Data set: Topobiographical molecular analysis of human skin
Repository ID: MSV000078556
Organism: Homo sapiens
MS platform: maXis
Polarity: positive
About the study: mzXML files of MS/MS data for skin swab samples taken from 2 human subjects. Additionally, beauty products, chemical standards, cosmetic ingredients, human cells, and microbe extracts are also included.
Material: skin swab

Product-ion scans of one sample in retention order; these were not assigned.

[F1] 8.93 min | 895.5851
175.0129, 21 / 196.9948, 4 / 227.1982, 4 / 283.2592, 15 / 299.1743, 4 / 337.1502, 6 / 419.3058, 4 / 441.2947, 100 / 442.2996, 40 / 455.3225, 12 / 456.3294, 5 / 457.3343, 6 / 477.3109, 38 / 478.3083, 17 / 479.3098, 4 / 497.3624, 4 / 500.3823, 5 / 893.5834, 4

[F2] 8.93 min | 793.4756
111.0425, 7 / 201.1082, 4 / 255.1544, 3 / 313.2338, 5 / 314.2389, 3 / 337.1024, 100 / 338.1060, 31 / 371.1559, 3 / 423.1981, 2 / 481.2792, 7 / 482.2783, 6 / 513.3320, 3 / 514.3478, 3 / 535.3192, 6 / 569.2566, 3 / 681.3768, 8 / 682.3832, 3 / 790.5517, 4

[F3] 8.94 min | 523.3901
98.9826, 7 / 145.1210, 23 / 182.0911, 5 / 187.0388, 4 / 193.1130, 4 / 243.0965, 58 / 244.0980, 9 / 245.0996, 7 / 255.2708, 4 / 338.1575, 4 / 383.2550, 100 / 384.2582, 18 / 435.3665, 3 / 441.3010, 9 / 442.3009, 5 / 468.3592, 3 / 479.3198, 6 / 521.2119, 27

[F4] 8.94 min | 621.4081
167.1098, 56 / 171.0952, 51 / 172.0965, 51 / 175.0168, 65 / 175.1247, 51 / 203.0597, 53 / 233.0793, 53 / 270.2258, 56 / 275.2031, 51 / 283.7313, 67 / 309.2791, 88 / 343.0688, 53 / 421.3682, 51 / 477.3080, 70 / 495.2810, 79 / 588.3736, 51 / 601.4623, 53 / 619.4104, 100

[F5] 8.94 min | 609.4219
115.1109, 8 / 173.1518, 16 / 231.1916, 15 / 233.1736, 6 / 269.7162, 10 / 291.2120, 7 / 298.7390, 8 / 597.9562, 23 / 598.4543, 24 / 598.9521, 12 / 599.4647, 5 / 600.4277, 13 / 600.9307, 8 / 601.4312, 8 / 606.4666, 100 / 606.9682, 75 / 607.4164, 9 / 607.4674, 55

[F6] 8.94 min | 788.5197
129.0503, 6 / 175.0132, 9 / 201.1105, 6 / 309.2770, 4 / 313.2356, 14 / 333.1934, 5 / 337.1031, 100 / 338.1039, 15 / 339.0954, 4 / 365.1331, 18 / 366.1366, 14 / 367.1393, 7 / 455.3272, 7 / 456.3274, 5 / 477.3096, 5 / 513.3384, 13 / 681.3781, 5 / 786.0580, 8

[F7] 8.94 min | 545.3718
100.9878, 27 / 119.0830, 29 / 121.1005, 28 / 122.9717, 32 / 130.1575, 30 / 145.0978, 29 / 177.0955, 29 / 185.1144, 100 / 186.1197, 34 / 225.0766, 28 / 253.2198, 29 / 295.2419, 29 / 317.8679, 32 / 365.1329, 27 / 405.2420, 41 / 406.2270, 41 / 441.2950, 28 / 477.3113, 46

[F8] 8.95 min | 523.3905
98.9817, 8 / 141.1612, 13 / 145.1213, 44 / 146.1258, 10 / 187.0376, 4 / 225.0757, 5 / 239.1401, 5 / 243.0975, 100 / 244.1015, 11 / 245.0999, 4 / 365.1324, 4 / 383.2532, 97 / 384.2568, 21 / 385.2567, 7 / 393.3092, 4 / 441.2933, 5 / 478.3026, 4 / 521.2122, 25

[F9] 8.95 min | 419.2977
107.0869, 6 / 119.0807, 5 / 121.0259, 9 / 127.1438, 14 / 128.1554, 5 / 129.0572, 6 / 149.0209, 100 / 150.0238, 7 / 167.0331, 7 / 171.1352, 7 / 219.2051, 6 / 253.1024, 6 / 255.1911, 8 / 260.0735, 6 / 331.3169, 6 / 353.6697, 6 / 383.3449, 6 / 401.2410, 6

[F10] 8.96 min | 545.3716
119.0851, 22 / 151.1074, 23 / 175.0140, 34 / 177.0874, 20 / 183.9952, 23 / 185.1093, 100 / 191.0050, 27 / 265.0786, 45 / 266.0842, 26 / 277.2116, 23 / 281.2481, 31 / 283.2555, 23 / 284.2603, 22 / 291.2277, 22 / 405.2404, 28 / 422.3272, 23 / 477.3057, 50 / 542.3713, 27

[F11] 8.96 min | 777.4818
105.0325, 45 / 107.9754, 32 / 115.1116, 35 / 163.0726, 61 / 173.1506, 69 / 175.1306, 32 / 231.1958, 64 / 233.1739, 68 / 269.7173, 44 / 298.7329, 43 / 321.1025, 38 / 325.1950, 100 / 343.1488, 53 / 365.1348, 38 / 401.2104, 37 / 441.2223, 46 / 495.2545, 53 / 772.5788, 32

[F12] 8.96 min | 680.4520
251.0443, 14 / 261.1079, 33 / 262.1109, 14 / 327.0753, 40 / 328.0760, 17 / 337.1016, 26 / 338.1071, 15 / 365.1337, 69 / 366.1357, 11 / 383.1397, 54 / 384.1433, 14 / 439.2001, 70 / 440.2058, 13 / 495.2609, 26 / 607.3890, 16 / 608.3965, 9 / 663.4529, 100 / 664.4554, 50

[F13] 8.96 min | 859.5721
109.0980, 11 / 115.1085, 17 / 117.0894, 21 / 173.1527, 15 / 175.0131, 13 / 265.0744, 12 / 272.7017, 11 / 289.1482, 10 / 356.7798, 16 / 365.1337, 15 / 405.2331, 11 / 441.2941, 100 / 442.2941, 23 / 443.3022, 11 / 545.3854, 12 / 856.5480, 10 / 857.1651, 17 / 857.5714, 12

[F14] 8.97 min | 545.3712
95.0808, 35 / 117.0844, 32 / 150.9753, 32 / 157.0944, 33 / 163.0785, 36 / 185.1149, 100 / 191.0021, 29 / 245.1009, 29 / 265.0798, 74 / 302.2237, 32 / 337.1018, 53 / 337.2197, 35 / 381.2494, 33 / 405.2386, 32 / 464.3953, 35 / 491.4355, 39 / 508.4069, 32 / 528.5009, 32

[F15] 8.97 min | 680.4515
251.0443, 12 / 261.1056, 30 / 307.1020, 12 / 327.0751, 27 / 328.0820, 8 / 337.1057, 26 / 338.1054, 9 / 365.1339, 40 / 383.1389, 56 / 384.1417, 8 / 439.2008, 47 / 440.2039, 10 / 494.3432, 7 / 495.2652, 14 / 607.3906, 16 / 663.4508, 100 / 664.4527, 43 / 665.4554, 8

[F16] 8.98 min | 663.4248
143.0786, 14 / 147.1113, 16 / 251.0404, 38 / 252.0399, 13 / 307.1084, 18 / 327.0736, 100 / 328.0793, 13 / 365.1324, 37 / 366.1396, 17 / 383.1360, 83 / 425.2041, 14 / 439.2003, 51 / 440.2013, 20 / 495.2612, 28 / 530.2620, 13 / 551.3264, 26 / 607.3845, 63 / 608.3916, 43

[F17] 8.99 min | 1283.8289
327.2474, 1 / 365.1333, 1 / 495.2873, 2 / 616.4726, 1 / 621.3321, 1 / 621.4319, 100 / 621.5071, 2 / 622.4352, 44 / 623.4360, 11 / 624.4403, 2 / 656.7184, 1 / 1280.7582, 1 / 1281.7452, 2

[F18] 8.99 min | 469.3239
95.0828, 3 / 135.1127, 3 / 141.1635, 3 / 159.1143, 2 / 169.1202, 3 / 175.0137, 100 / 177.1256, 6 / 195.1331, 4 / 262.1068, 3 / 283.1952, 2 / 299.1761, 3 / 315.1657, 17 / 316.1707, 6 / 329.1801, 4 / 422.3515, 3 / 432.2765, 3 / 455.3278, 11 / 456.3277, 4

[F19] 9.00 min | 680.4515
251.0461, 14 / 261.1094, 44 / 327.0737, 38 / 328.0830, 12 / 337.1012, 55 / 338.1100, 11 / 365.1336, 84 / 366.1329, 22 / 383.1378, 67 / 384.1421, 16 / 439.2003, 61 / 440.1985, 23 / 441.3002, 12 / 495.2655, 16 / 607.3878, 19 / 663.4511, 100 / 664.4515, 88 / 665.4565, 11

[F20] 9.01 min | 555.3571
101.0696, 6 / 105.0323, 27 / 106.0331, 8 / 109.1022, 7 / 123.0444, 5 / 141.1090, 6 / 157.0522, 5 / 165.0880, 7 / 175.0140, 5 / 177.0894, 100 / 178.0876, 11 / 181.1263, 7 / 183.1010, 7 / 227.2398, 5 / 228.1368, 7 / 255.2356, 6 / 296.2673, 5 / 423.3084, 5

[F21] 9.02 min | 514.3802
105.0290, 15 / 107.0848, 11 / 169.0479, 7 / 172.0076, 7 / 172.9711, 7 / 175.0132, 100 / 176.0190, 9 / 177.0884, 17 / 177.7865, 8 / 193.0210, 8 / 234.0787, 7 / 315.1672, 11 / 316.1749, 9 / 329.1868, 21 / 330.1852, 7 / 469.3442, 24 / 470.3469, 11 / 477.2958, 15

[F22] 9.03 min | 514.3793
105.0332, 6 / 149.0565, 5 / 151.1489, 5 / 157.0047, 5 / 175.0143, 100 / 176.0191, 8 / 177.0887, 17 / 183.1466, 5 / 194.0338, 5 / 255.1201, 10 / 256.1256, 7 / 315.1699, 16 / 317.1659, 6 / 329.1877, 8 / 365.1301, 13 / 469.3414, 14 / 470.3509, 6 / 477.3047, 8

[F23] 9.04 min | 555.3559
102.1196, 7 / 105.0318, 12 / 106.0366, 13 / 133.0859, 7 / 177.0891, 100 / 178.0920, 16 / 191.1039, 6 / 209.1185, 7 / 227.1228, 7 / 231.0981, 7 / 253.1782, 7 / 262.1069, 6 / 268.9750, 6 / 269.2425, 9 / 281.2547, 6 / 315.1650, 7 / 365.1500, 8 / 443.3167, 6

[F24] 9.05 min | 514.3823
153.0547, 13 / 175.0134, 100 / 176.0166, 9 / 177.0869, 22 / 181.0462, 11 / 193.0250, 16 / 199.0562, 16 / 255.1209, 70 / 315.1727, 33 / 316.1695, 11 / 329.1851, 20 / 330.1861, 10 / 368.2553, 7 / 369.2495, 7 / 377.2026, 9 / 469.3474, 14 / 470.3478, 10 / 477.3015, 9

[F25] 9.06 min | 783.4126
115.1094, 5 / 233.1701, 5 / 255.2324, 5 / 272.1637, 4 / 300.1568, 4 / 343.1440, 4 / 347.2763, 7 / 361.2022, 3 / 365.1341, 100 / 366.1370, 34 / 367.1389, 4 / 407.3067, 4 / 469.3514, 4 / 495.3309, 3 / 619.4735, 4 / 780.5927, 6 / 781.0876, 7 / 781.5818, 7

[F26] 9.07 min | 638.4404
115.1088, 21 / 116.1142, 7 / 117.0900, 9 / 141.1137, 9 / 173.1525, 18 / 185.1107, 8 / 241.1995, 7 / 253.0680, 8 / 325.1931, 7 / 369.2576, 8 / 441.2874, 7 / 626.9708, 17 / 627.4772, 17 / 628.9808, 7 / 629.9526, 7 / 635.4886, 100 / 635.9885, 65 / 636.4925, 43

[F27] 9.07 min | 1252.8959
158.1056, 90 / 173.1526, 79 / 174.1552, 86 / 191.0658, 83 / 269.8665, 86 / 288.1522, 93 / 337.1292, 76 / 369.3112, 76 / 491.3220, 90 / 523.3045, 86 / 546.4047, 100 / 569.4885, 100 / 624.5022, 83 / 631.3873, 76 / 846.4129, 97 / 947.6054, 79 / 1245.5831, 76 / 1249.9263, 86

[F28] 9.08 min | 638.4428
115.1096, 13 / 117.0889, 5 / 171.0947, 5 / 173.1530, 12 / 244.1779, 5 / 269.7222, 6 / 270.2173, 4 / 298.7368, 14 / 337.1013, 7 / 626.9776, 26 / 627.4752, 14 / 627.9820, 6 / 628.4783, 8 / 629.4493, 4 / 629.9611, 7 / 635.4859, 83 / 635.9885, 100 / 636.4896, 47

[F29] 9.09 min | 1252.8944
133.0999, 55 / 141.1119, 62 / 155.1051, 55 / 213.1634, 55 / 227.1232, 65 / 261.1427, 100 / 264.2620, 53 / 406.3033, 53 / 427.3190, 58 / 492.1421, 53 / 621.4207, 72 / 621.4752, 62 / 657.4844, 53 / 700.4724, 72 / 735.4427, 62 / 786.5581, 85 / 821.5512, 95 / 1236.9325, 60

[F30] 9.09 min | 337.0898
167.1433, 71 / 335.1754, 79 / 335.2191, 100

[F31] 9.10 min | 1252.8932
159.1120, 85 / 173.1521, 100 / 193.1544, 78 / 226.9313, 81 / 235.1234, 78 / 302.1516, 89 / 338.2432, 78 / 365.1389, 78 / 370.0333, 85 / 437.0978, 78 / 505.3907, 96 / 569.3788, 85 / 571.3018, 81 / 622.4415, 85 / 663.5898, 81 / 720.5937, 85 / 786.5339, 85 / 821.5491, 96

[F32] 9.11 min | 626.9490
115.1093, 30 / 117.0897, 38 / 173.1530, 42 / 174.1532, 23 / 175.1333, 23 / 233.1729, 46 / 241.1993, 30 / 289.2353, 34 / 298.7396, 39 / 341.2648, 25 / 371.2408, 24 / 411.3602, 22 / 429.2742, 34 / 521.3907, 23 / 601.4271, 20 / 613.4598, 25 / 623.4359, 100 / 624.4426, 58

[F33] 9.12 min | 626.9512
115.1091, 23 / 117.0891, 28 / 173.1516, 35 / 174.1603, 13 / 183.0903, 12 / 231.1927, 17 / 233.1698, 14 / 243.1737, 23 / 269.7144, 34 / 270.2158, 15 / 298.7394, 31 / 309.2764, 35 / 327.7581, 22 / 341.2625, 20 / 385.7950, 14 / 623.4387, 100 / 624.4431, 20 / 624.5514, 13

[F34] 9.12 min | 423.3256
121.1026, 33 / 150.0194, 42 / 153.1206, 33 / 194.1586, 35 / 205.0874, 32 / 215.1736, 29 / 261.1049, 35 / 262.1200, 29 / 265.1447, 29 / 267.1556, 30 / 269.2166, 33 / 285.2636, 49 / 337.1014, 100 / 338.1078, 43 / 366.1388, 29 / 396.3854, 30 / 407.3374, 32 / 419.3012, 30

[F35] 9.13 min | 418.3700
111.0442, 4 / 121.0266, 3 / 123.0422, 4 / 145.1192, 8 / 149.0220, 22 / 150.0267, 4 / 171.1384, 5 / 239.2344, 9 / 246.1856, 4 / 283.2614, 100 / 283.7176, 4 / 284.2622, 32 / 285.2580, 4 / 323.2354, 5 / 379.8033, 4 / 401.3583, 3 / 402.3495, 3

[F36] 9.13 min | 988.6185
110.1055, 42 / 111.0413, 100 / 129.0544, 57 / 175.1298, 48 / 242.8622, 38 / 255.1563, 54 / 313.2346, 59 / 337.0994, 67 / 349.2977, 41 / 365.1284, 51 / 366.2034, 46 / 401.2197, 51 / 521.2153, 45 / 681.3841, 71 / 682.3837, 45 / 821.5470, 55 / 823.5265, 48 / 881.4910, 62

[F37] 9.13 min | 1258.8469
115.1141, 21 / 120.0874, 18 / 153.0911, 20 / 173.1464, 21 / 193.0272, 24 / 207.1196, 21 / 337.0951, 19 / 349.2866, 21 / 383.2089, 18 / 445.2825, 21 / 563.4169, 22 / 662.5095, 21 / 666.4479, 19 / 1181.7411, 21 / 1253.9559, 54 / 1254.0354, 20 / 1254.9518, 100 / 1255.9498, 69

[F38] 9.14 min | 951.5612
173.1499, 50 / 175.0113, 59 / 311.2919, 43 / 329.1843, 59 / 337.0975, 97 / 365.1334, 67 / 423.1985, 49 / 441.2171, 47 / 469.3446, 100 / 491.3175, 56 / 495.2489, 47 / 601.3251, 43 / 614.4313, 71 / 615.4504, 50 / 665.4857, 60 / 695.3594, 67 / 947.1830, 46 / 947.6379, 69

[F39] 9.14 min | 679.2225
117.0954, 4 / 171.1198, 4 / 197.0367, 4 / 283.2592, 13 / 284.2620, 8 / 337.1019, 54 / 337.1627, 5 / 338.1061, 17 / 361.2556, 4 / 365.1335, 100 / 366.1393, 24 / 383.1353, 5 / 473.3593, 5 / 663.4457, 5 / 664.4591, 7 / 676.4610, 4 / 676.6000, 6 / 677.6099, 11

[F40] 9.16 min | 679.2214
194.1284, 4 / 221.1496, 5 / 243.0935, 6 / 283.2608, 14 / 336.9139, 4 / 337.1033, 75 / 338.1083, 12 / 365.1336, 100 / 366.1353, 19 / 367.1342, 9 / 383.1422, 10 / 391.2530, 6 / 440.2045, 6 / 521.3870, 4 / 621.4158, 4 / 676.6122, 5 / 677.4287, 5 / 677.6031, 9

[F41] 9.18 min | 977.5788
99.0769, 30 / 271.2104, 31 / 273.1703, 51 / 274.1684, 33 / 299.0804, 31 / 337.1067, 33 / 337.3080, 33 / 423.2067, 31 / 441.2113, 69 / 495.2616, 36 / 508.2913, 29 / 641.3109, 100 / 642.3118, 37 / 695.3564, 37 / 705.4561, 42 / 760.4970, 36 / 975.6546, 33 / 975.6989, 45

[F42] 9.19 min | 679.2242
272.7022, 4 / 283.2636, 11 / 289.2297, 4 / 316.1263, 3 / 337.1014, 27 / 337.1875, 3 / 338.1076, 15 / 339.1075, 6 / 365.1335, 100 / 365.7777, 4 / 366.1378, 28 / 367.1393, 5 / 368.1518, 3 / 663.4615, 5 / 676.4557, 4 / 676.6013, 9 / 677.4847, 4 / 677.6113, 5

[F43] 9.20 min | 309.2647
95.0829, 67 / 105.0660, 73 / 147.1189, 67 / 165.1622, 100 / 179.1040, 77 / 201.1098, 73 / 221.1554, 93 / 223.0903, 63 / 249.8805, 63 / 265.1773, 73 / 289.9266, 70 / 307.2407, 67

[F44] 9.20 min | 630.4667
101.0578, 9 / 111.0425, 13 / 129.0526, 14 / 215.1257, 10 / 255.1930, 14 / 281.2439, 14 / 283.2594, 20 / 327.2487, 11 / 341.2660, 100 / 342.2686, 22 / 343.1725, 10 / 343.2702, 11 / 359.2870, 10 / 469.3169, 20 / 487.3236, 18 / 488.3277, 12 / 613.4640, 50 / 614.4675, 21

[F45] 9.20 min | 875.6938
146.0741, 7 / 243.1692, 8 / 309.1996, 7 / 309.2807, 9 / 337.1004, 19 / 365.1342, 11 / 428.3813, 7 / 445.4037, 9 / 449.3562, 100 / 450.3615, 41 / 451.3639, 9 / 531.3882, 7 / 561.4153, 10 / 872.5824, 9 / 872.6385, 14 / 873.1160, 12 / 873.5956, 15 / 873.6416, 8

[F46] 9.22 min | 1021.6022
129.0505, 42 / 163.1091, 35 / 327.2461, 55 / 365.1280, 51 / 479.3511, 45 / 495.2832, 55 / 549.3267, 35 / 559.4078, 38 / 625.4854, 35 / 695.3812, 72 / 696.3820, 39 / 749.4478, 100 / 750.4616, 47 / 895.4903, 46 / 897.5029, 54 / 1017.6815, 97 / 1018.6768, 47 / 1019.7071, 49

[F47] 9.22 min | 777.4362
105.0329, 26 / 175.0074, 43 / 177.0880, 36 / 193.0170, 25 / 243.1627, 21 / 296.2617, 25 / 298.7363, 37 / 321.0657, 20 / 365.1264, 34 / 377.1857, 24 / 378.2025, 50 / 400.1755, 22 / 417.1841, 100 / 418.1866, 42 / 497.1496, 44 / 637.3071, 25 / 773.5652, 21 / 775.5589, 19

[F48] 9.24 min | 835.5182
125.1329, 18 / 147.1164, 19 / 163.1042, 18 / 185.1136, 20 / 227.1471, 20 / 311.2564, 19 / 337.1033, 26 / 341.2740, 21 / 365.1345, 100 / 493.4261, 19 / 495.2878, 39 / 661.4510, 23 / 712.4144, 25 / 797.5794, 21 / 831.1195, 23 / 831.5952, 27 / 833.5559, 23 / 833.6213, 25

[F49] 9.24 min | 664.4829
115.1113, 16 / 117.0889, 27 / 173.1524, 18 / 175.0123, 15 / 195.1018, 13 / 283.2574, 13 / 325.1994, 25 / 326.2128, 15 / 353.0909, 13 / 359.2631, 14 / 365.1328, 100 / 366.1398, 22 / 655.9924, 21 / 656.5046, 28 / 660.5850, 14 / 661.5538, 19 / 661.6103, 23 / 662.5618, 16

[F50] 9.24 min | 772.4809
105.0316, 25 / 177.0885, 77 / 178.0914, 23 / 181.1185, 10 / 183.1044, 11 / 195.1268, 10 / 262.1137, 15 / 325.1924, 11 / 337.1025, 29 / 365.1354, 22 / 366.1390, 12 / 377.1923, 100 / 378.1957, 35 / 395.3627, 13 / 547.8819, 10 / 755.4811, 64 / 756.4844, 30 / 770.5985, 16

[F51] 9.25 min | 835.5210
177.0892, 23 / 214.1544, 33 / 269.7293, 24 / 309.2797, 47 / 311.2917, 24 / 328.2666, 22 / 338.0994, 21 / 341.2676, 26 / 365.1378, 100 / 366.1421, 34 / 495.2927, 28 / 496.3059, 23 / 509.3022, 30 / 709.4087, 63 / 710.4099, 23 / 831.6002, 26 / 832.6108, 23 / 833.5391, 34

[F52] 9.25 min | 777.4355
105.0323, 53 / 117.0933, 26 / 163.0789, 28 / 175.0101, 55 / 177.0903, 84 / 227.1293, 27 / 261.1167, 54 / 295.1430, 34 / 295.2621, 27 / 377.1956, 45 / 399.1832, 54 / 400.1747, 62 / 401.2750, 31 / 417.1853, 100 / 475.0046, 28 / 497.1529, 87 / 775.5817, 35 / 775.6110, 28

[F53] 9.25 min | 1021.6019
111.0413, 19 / 123.0799, 20 / 364.8659, 19 / 376.2012, 18 / 458.3495, 18 / 495.2846, 34 / 496.3012, 21 / 549.3443, 40 / 695.3901, 33 / 749.4425, 37 / 750.4406, 28 / 895.4987, 100 / 896.5043, 33 / 898.5018, 22 / 1017.6832, 28 / 1018.6948, 38 / 1019.5189, 19 / 1019.8267, 22

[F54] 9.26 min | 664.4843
115.1102, 28 / 116.1158, 23 / 173.1525, 74 / 233.1716, 17 / 269.7195, 18 / 298.7437, 19 / 325.1942, 17 / 337.1060, 21 / 365.1333, 85 / 366.1403, 25 / 472.8621, 17 / 503.3620, 17 / 605.3150, 19 / 655.9983, 100 / 657.0076, 42 / 661.4592, 19 / 661.6208, 21 / 662.4668, 20

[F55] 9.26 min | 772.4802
105.0321, 19 / 117.0912, 7 / 129.0485, 9 / 177.0889, 25 / 178.0935, 11 / 183.1040, 7 / 261.1305, 8 / 295.1669, 7 / 337.1033, 36 / 338.1056, 15 / 365.1308, 11 / 377.1934, 100 / 378.1982, 17 / 417.1733, 11 / 432.7158, 8 / 755.4843, 43 / 756.4912, 12 / 769.5609, 12

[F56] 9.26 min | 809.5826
115.1089, 14 / 117.0874, 24 / 175.1310, 16 / 227.1998, 9 / 231.1741, 10 / 240.0605, 9 / 283.2605, 51 / 284.2612, 14 / 313.2004, 15 / 313.2732, 9 / 326.2776, 10 / 337.1035, 20 / 365.1346, 100 / 366.1398, 35 / 429.2924, 13 / 537.4847, 10 / 721.3204, 10 / 805.7094, 13

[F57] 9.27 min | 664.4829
115.1102, 43 / 117.0896, 15 / 173.1522, 41 / 175.1304, 17 / 223.1202, 14 / 231.1927, 21 / 233.1717, 22 / 269.2506, 17 / 298.7370, 15 / 321.1590, 18 / 365.1374, 53 / 366.1346, 25 / 655.9935, 100 / 656.4986, 61 / 656.9904, 47 / 661.6099, 25 / 662.5030, 17 / 662.5753, 16

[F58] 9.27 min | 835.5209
111.0436, 21 / 237.1125, 18 / 309.2762, 23 / 350.2428, 21 / 365.1329, 22 / 366.1333, 32 / 495.2874, 27 / 509.3136, 21 / 563.3539, 70 / 564.3656, 22 / 583.2726, 18 / 584.2743, 18 / 709.4198, 100 / 710.4096, 60 / 831.5952, 32 / 832.6028, 20 / 832.7343, 21 / 833.5374, 55

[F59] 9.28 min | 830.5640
111.0416, 82 / 129.0530, 72 / 269.7197, 64 / 272.1872, 58 / 281.2521, 58 / 327.2481, 70 / 337.1049, 68 / 341.2679, 70 / 365.1318, 78 / 525.2578, 74 / 541.3618, 74 / 688.4441, 94 / 709.4030, 74 / 813.5589, 94 / 814.5806, 98 / 828.1418, 100 / 828.5782, 84 / 828.6440, 60

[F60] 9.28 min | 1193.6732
90.0773, 33 / 197.1094, 36 / 201.1121, 82 / 205.0821, 35 / 283.2662, 40 / 312.2502, 40 / 313.2358, 74 / 330.1534, 36 / 450.1969, 37 / 535.3149, 44 / 635.4565, 37 / 681.3865, 99 / 682.4022, 36 / 735.4224, 94 / 881.4844, 100 / 1021.6503, 39 / 1081.6163, 40 / 1189.7830, 53

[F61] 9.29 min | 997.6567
107.9653, 15 / 139.1093, 22 / 277.2155, 22 / 283.2638, 17 / 295.2255, 30 / 305.2019, 16 / 330.1533, 14 / 335.2168, 100 / 336.2230, 45 / 337.1038, 17 / 375.2432, 24 / 557.3747, 14 / 685.4637, 99 / 686.4638, 65 / 992.7407, 16 / 993.7420, 44 / 994.7372, 18 / 995.7549, 14

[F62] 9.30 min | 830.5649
101.0597, 44 / 129.0528, 43 / 341.2665, 100 / 365.1380, 56 / 473.3127, 43 / 541.3622, 53 / 542.3821, 33 / 543.2782, 68 / 544.2838, 33 / 669.4113, 62 / 670.6107, 45 / 687.4337, 76 / 688.4357, 43 / 709.4095, 69 / 813.5670, 78 / 814.5755, 49 / 826.6499, 38 / 828.6309, 78

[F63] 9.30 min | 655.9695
115.1086, 54 / 117.0895, 62 / 173.1516, 100 / 175.1293, 44 / 231.1906, 46 / 233.1712, 38 / 269.7176, 54 / 289.2384, 41 / 298.7371, 42 / 309.2749, 59 / 337.1043, 46 / 338.1071, 60 / 366.1432, 37 / 401.2271, 61 / 411.3548, 37 / 652.4245, 48 / 653.4323, 40 / 653.5127, 41

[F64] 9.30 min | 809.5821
115.1105, 19 / 117.0907, 11 / 173.1493, 14 / 174.1606, 19 / 175.1290, 11 / 215.1243, 12 / 233.1743, 15 / 281.2420, 10 / 283.2613, 39 / 284.2650, 15 / 337.1013, 14 / 360.1854, 9 / 365.1342, 100 / 366.1345, 30 / 577.5829, 10 / 687.4213, 10 / 805.0766, 9 / 807.5727, 20

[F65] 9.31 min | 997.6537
131.0860, 14 / 136.0218, 10 / 258.9399, 13 / 277.2142, 18 / 283.2592, 13 / 335.2159, 40 / 336.2261, 14 / 337.1028, 10 / 375.2481, 22 / 427.3022, 11 / 557.3678, 17 / 685.4639, 100 / 686.4664, 22 / 687.4606, 13 / 719.5747, 10 / 993.7474, 26 / 994.7283, 36 / 995.7407, 14

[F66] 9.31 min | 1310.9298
115.1117, 46 / 173.1530, 49 / 186.0073, 34 / 215.1824, 44 / 261.1360, 34 / 299.1284, 32 / 309.2672, 35 / 371.2084, 32 / 423.3537, 32 / 453.3488, 31 / 502.9578, 32 / 607.4588, 40 / 631.4818, 38 / 635.4551, 100 / 727.5002, 32 / 997.6991, 35 / 1012.0827, 35 / 1308.9519, 63

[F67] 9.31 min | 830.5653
101.0575, 37 / 111.0420, 39 / 129.0523, 58 / 255.1934, 46 / 309.2718, 31 / 327.2545, 35 / 341.2664, 100 / 416.2354, 34 / 495.2928, 50 / 541.3695, 79 / 542.3746, 49 / 544.2844, 36 / 563.3516, 53 / 669.4193, 36 / 709.4119, 82 / 813.5721, 58 / 814.5784, 53 / 826.1583, 37

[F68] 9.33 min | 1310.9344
115.1104, 100 / 117.0902, 29 / 147.1141, 36 / 149.1006, 39 / 173.1525, 56 / 175.1337, 30 / 231.1681, 31 / 266.8701, 30 / 337.1001, 34 / 494.7699, 27 / 559.4370, 27 / 578.3523, 30 / 632.4120, 29 / 740.3790, 30 / 747.5806, 46 / 815.0694, 30 / 827.5474, 29 / 1294.9343, 29

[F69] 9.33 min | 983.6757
109.0609, 32 / 121.1006, 23 / 125.0996, 23 / 220.1721, 23 / 283.2585, 32 / 335.1827, 24 / 335.2199, 96 / 336.2225, 37 / 337.1027, 30 / 361.2898, 23 / 375.2498, 26 / 599.4547, 23 / 647.4734, 41 / 671.4880, 100 / 672.4750, 27 / 922.4617, 25 / 980.7997, 48 / 981.7875, 34

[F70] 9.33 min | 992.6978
95.0829, 18 / 121.1022, 23 / 131.0833, 22 / 157.1011, 17 / 172.0991, 20 / 277.2129, 44 / 295.2299, 22 / 335.2178, 56 / 337.0984, 14 / 351.2477, 27 / 375.2493, 17 / 628.4650, 14 / 645.4660, 32 / 649.4867, 16 / 661.4439, 17 / 685.4622, 100 / 686.4640, 21 / 990.6305, 14

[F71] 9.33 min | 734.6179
112.1154, 10 / 129.0688, 10 / 135.1145, 10 / 255.2306, 100 / 256.2323, 25 / 269.2430, 18 / 269.7195, 12 / 277.1460, 10 / 283.2613, 44 / 284.2574, 15 / 297.2743, 10 / 395.0808, 10 / 463.3688, 11 / 499.3576, 10 / 718.6104, 12 / 730.5231, 13 / 732.5490, 14 / 732.6590, 13

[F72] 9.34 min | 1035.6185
294.8629, 53 / 365.1316, 68 / 366.1335, 52 / 368.2420, 42 / 411.3683, 56 / 433.3237, 47 / 495.2813, 69 / 556.4218, 42 / 601.4532, 52 / 685.4595, 63 / 709.4211, 53 / 763.4550, 60 / 764.4639, 56 / 909.5045, 52 / 1031.7159, 50 / 1032.7245, 60 / 1033.6028, 100 / 1033.6636, 90

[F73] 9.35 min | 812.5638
115.1103, 17 / 117.0877, 13 / 173.1528, 19 / 174.1537, 11 / 231.1904, 11 / 233.1698, 21 / 283.2625, 19 / 284.2617, 10 / 313.2292, 11 / 337.1036, 11 / 347.2734, 10 / 365.1333, 33 / 371.2303, 11 / 499.3709, 20 / 808.6884, 13 / 809.6117, 93 / 810.1166, 100 / 810.6129, 49

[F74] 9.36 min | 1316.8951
129.0665, 44 / 177.0929, 100 / 272.1673, 41 / 283.1488, 41 / 321.0946, 52 / 412.3770, 43 / 427.3230, 44 / 635.4407, 48 / 653.3766, 44 / 835.5619, 43 / 839.6962, 56 / 938.4715, 41 / 997.7169, 44 / 1035.6464, 48 / 1056.2346, 44 / 1312.0023, 72 / 1312.9851, 78 / 1313.9744, 67
